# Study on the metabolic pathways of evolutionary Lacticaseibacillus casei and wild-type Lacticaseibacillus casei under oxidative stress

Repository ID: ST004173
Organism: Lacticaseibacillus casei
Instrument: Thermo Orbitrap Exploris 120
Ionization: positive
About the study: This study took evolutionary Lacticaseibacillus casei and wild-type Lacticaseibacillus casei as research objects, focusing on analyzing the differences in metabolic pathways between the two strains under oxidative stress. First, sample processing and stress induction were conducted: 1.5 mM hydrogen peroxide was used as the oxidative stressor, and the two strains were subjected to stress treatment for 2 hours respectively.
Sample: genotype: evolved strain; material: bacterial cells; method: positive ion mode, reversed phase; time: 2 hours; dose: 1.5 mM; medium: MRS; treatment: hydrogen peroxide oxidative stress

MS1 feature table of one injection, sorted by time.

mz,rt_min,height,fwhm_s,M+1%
293.663,2.66,2.3e6,4,26
276.155,2.67,2.9e6,4,13
304.150,2.68,3.5e6,4,17
317.182,2.68,2.3e6,8,-
252.642,2.68,2.4e6,3,22
355.161,2.69,2.3e6,4,17
242.186,2.70,1.4e7,3,12
272.161,2.70,5.0e6,3,11
271.668,2.70,2.0e6,5,-
338.169,2.70,9.1e6,3,29
235.108,2.71,2.4e6,3,10
201.123,2.72,6.5e6,3,10
203.139,2.72,5.9e6,3,10
318.166,2.72,3.5e6,3,13
513.728,2.72,3.3e6,7,63
187.132,2.73,6.8e6,3,17
281.150,2.73,4.5e6,3,15
634.779,2.74,3.7e6,3,64
394.699,2.74,2.8e6,8,51
143.118,2.75,9.4e6,3,9
132.102,2.75,9.4e6,12,-
880.364,2.75,5.4e6,4,86
171.113,2.75,4.4e6,3,8
445.565,2.75,2.8e6,3,61
236.648,2.75,2.4e6,3,22
310.140,2.75,3.9e6,3,14
288.192,2.75,2.8e6,3,14
549.003,2.75,2.0e6,4,-
351.177,2.76,2.5e6,2,-
362.192,2.76,2.1e6,3,19
260.161,2.76,7.1e6,3,12
251.150,2.76,4.0e6,3,15
233.150,2.77,8.4e6,3,13
471.257,2.77,3.3e6,3,22
697.314,2.77,2.9e6,4,-
274.176,2.77,2.7e6,3,16
219.129,2.77,8.7e6,2,20
424.147,2.77,6.7e6,3,41
304.187,2.77,3.3e6,3,16
751.375,2.78,6.6e6,3,40
237.123,2.78,3.8e6,3,11
534.260,2.78,1.1e7,3,57
415.212,2.78,2.7e6,3,44
399.217,2.78,2.6e6,2,48
441.725,2.79,4.2e6,3,41
416.214,2.79,3.5e6,5,22
326.638,2.79,3.0e6,4,39
467.904,2.79,2.5e6,3,-
372.206,2.79,8.4e6,2,41
517.773,2.79,4.8e6,2,45
262.152,2.80,1.3e7,2,43
256.149,2.80,5.9e6,2,41
531.586,2.80,2.3e6,3,93
223.108,2.80,1.5e7,2,11
392.725,2.80,7.2e6,2,45
505.235,2.80,2.9e6,2,39
634.287,2.80,2.7e6,3,-
219.134,2.80,2.5e6,2,-
347.193,2.81,8.8e6,2,18
281.150,2.81,7.6e6,2,15
779.417,2.81,3.1e6,2,32
888.362,2.81,2.3e6,2,82
440.214,2.82,1.2e7,2,51
696.332,2.82,8.7e6,3,24
189.087,2.82,5.8e6,6,7
263.173,2.82,3.6e6,26,30
471.239,2.82,2.6e6,2,32
555.265,2.82,2.1e6,3,63
348.670,2.82,1.3e7,3,38
512.247,2.82,1.1e7,3,51
576.787,2.82,7.2e6,2,67
347.680,2.82,4.7e6,2,38
437.203,2.82,3.6e6,2,23
634.779,2.82,2.6e6,2,72
574.272,2.82,2.4e6,3,99
604.295,2.82,2.2e6,2,37
246.145,2.83,9.8e6,2,11
620.278,2.83,5.9e6,2,37
488.177,2.83,4.1e6,2,58
513.728,2.83,3.5e6,3,49
400.717,2.83,2.9e6,2,-
180.136,2.83,2.4e6,3,22
355.162,2.83,3.0e6,3,-
380.193,2.83,2.1e6,2,-
701.359,2.84,4.5e6,2,30
266.130,2.84,3.9e6,2,18
524.763,2.84,3.7e6,2,-
439.728,2.84,3.0e6,2,-
699.331,2.84,2.7e6,2,38
592.270,2.84,2.2e6,3,56
509.234,2.84,6.3e6,3,56
490.725,2.84,3.9e6,2,46
335.164,2.84,2.8e6,3,37
419.215,2.84,9.5e6,2,46
400.220,2.84,9.2e6,3,19
381.711,2.84,4.8e6,2,44
387.224,2.84,3.1e6,2,-
501.267,2.85,1.5e7,2,23
669.321,2.85,9.0e6,3,36
399.193,2.85,5.8e6,4,41
470.213,2.85,4.0e6,4,-
642.310,2.85,6.1e6,2,36
526.242,2.85,4.4e6,3,65
786.365,2.85,2.8e6,2,40
552.207,2.85,2.5e6,2,51
477.220,2.86,1.4e7,2,21
441.702,2.86,6.7e6,2,40
525.254,2.86,6.6e6,2,61
357.214,2.86,5.1e6,2,20
167.100,2.86,4.5e6,2,19
598.268,2.86,4.0e6,2,71
836.404,2.86,3.0e6,2,-
432.720,2.86,3.0e6,2,47
333.193,2.86,2.8e6,2,30
456.730,2.86,2.2e6,2,-
882.397,2.86,2.1e6,2,49
271.632,2.86,2.1e6,2,-
541.249,2.86,1.3e7,2,56
470.236,2.86,1.2e7,2,45
418.705,2.86,9.3e6,2,-
402.193,2.86,6.4e6,2,44
797.380,2.86,5.2e6,3,42
390.194,2.86,3.8e6,2,32
315.148,2.86,3.2e6,2,39
79.869,2.86,2.9e6,1,-
837.363,2.86,2.5e6,2,137
237.650,2.86,2.4e6,3,-
360.213,2.87,1.3e7,2,16
442.242,2.87,6.2e6,2,19
399.217,2.87,2.4e6,2,31
363.201,2.87,2.2e6,3,44
678.314,2.87,2.2e6,2,54
300.671,2.87,6.7e6,3,34
799.847,2.87,4.9e6,3,81
641.328,2.87,2.5e6,2,-
698.784,2.87,2.3e6,4,-
179.129,2.88,6.6e6,2,18
317.182,2.88,5.4e6,2,-
79.870,2.88,5.0e6,2,-
437.215,2.88,5.0e6,2,24
597.792,2.88,3.7e6,2,-
79.925,2.88,3.4e6,2,-
290.171,2.88,3.3e6,4,-
546.284,2.88,3.2e6,5,48
486.239,2.88,2.4e6,2,82
497.190,2.88,2.2e6,2,126
612.299,2.88,1.4e7,5,30
432.209,2.88,4.8e6,6,-
486.259,2.88,3.1e6,2,-
569.759,2.88,2.9e6,4,60
290.161,2.88,2.9e6,2,-
537.279,2.88,2.9e6,2,-
299.682,2.88,2.7e6,3,31
260.161,2.88,2.7e6,4,-
458.225,2.89,1.4e7,2,23
465.238,2.89,1.1e7,2,45
261.145,2.89,9.9e6,2,-
499.215,2.89,7.2e6,3,26
288.192,2.89,5.0e6,2,-
243.134,2.89,4.8e6,2,-
618.797,2.89,4.6e6,3,61
534.241,2.89,3.4e6,2,-
385.178,2.89,3.1e6,2,-
540.279,2.89,2.6e6,2,-
653.825,2.89,2.3e6,2,-
304.150,2.89,6.9e6,2,18
459.246,2.89,4.9e6,2,-
405.212,2.89,4.1e6,2,43
639.311,2.89,3.7e6,3,38
425.730,2.89,2.2e6,2,58
262.153,2.90,3.6e6,2,-
705.340,2.90,2.2e6,3,-
498.587,2.90,2.2e6,2,-
504.249,2.90,1.5e7,3,46
487.252,2.90,8.6e6,2,21
584.304,2.90,6.8e6,2,29
855.873,2.90,3.3e6,2,79
442.193,2.90,2.7e6,3,49
373.700,2.90,2.6e6,3,68
333.172,2.90,2.2e6,4,-
526.263,2.91,1.2e7,2,28
343.198,2.91,9.2e6,3,19
582.289,2.91,8.4e6,2,37
276.156,2.91,8.1e6,2,16
489.225,2.91,6.3e6,2,-
463.247,2.91,5.5e6,2,32
584.340,2.91,5.1e6,3,33
479.580,2.91,4.3e6,2,66
515.246,2.91,2.8e6,3,-
329.182,2.91,2.6e6,4,-
434.713,2.91,2.1e6,1,-
570.289,2.91,5.4e6,2,25
408.198,2.91,5.3e6,3,56
724.410,2.91,4.7e6,2,39
348.178,2.91,4.6e6,2,-
453.554,2.91,4.3e6,2,79
388.219,2.91,4.0e6,2,-
244.129,2.91,3.5e6,2,-
283.650,2.91,3.2e6,1,-
234.134,2.91,3.2e6,3,-
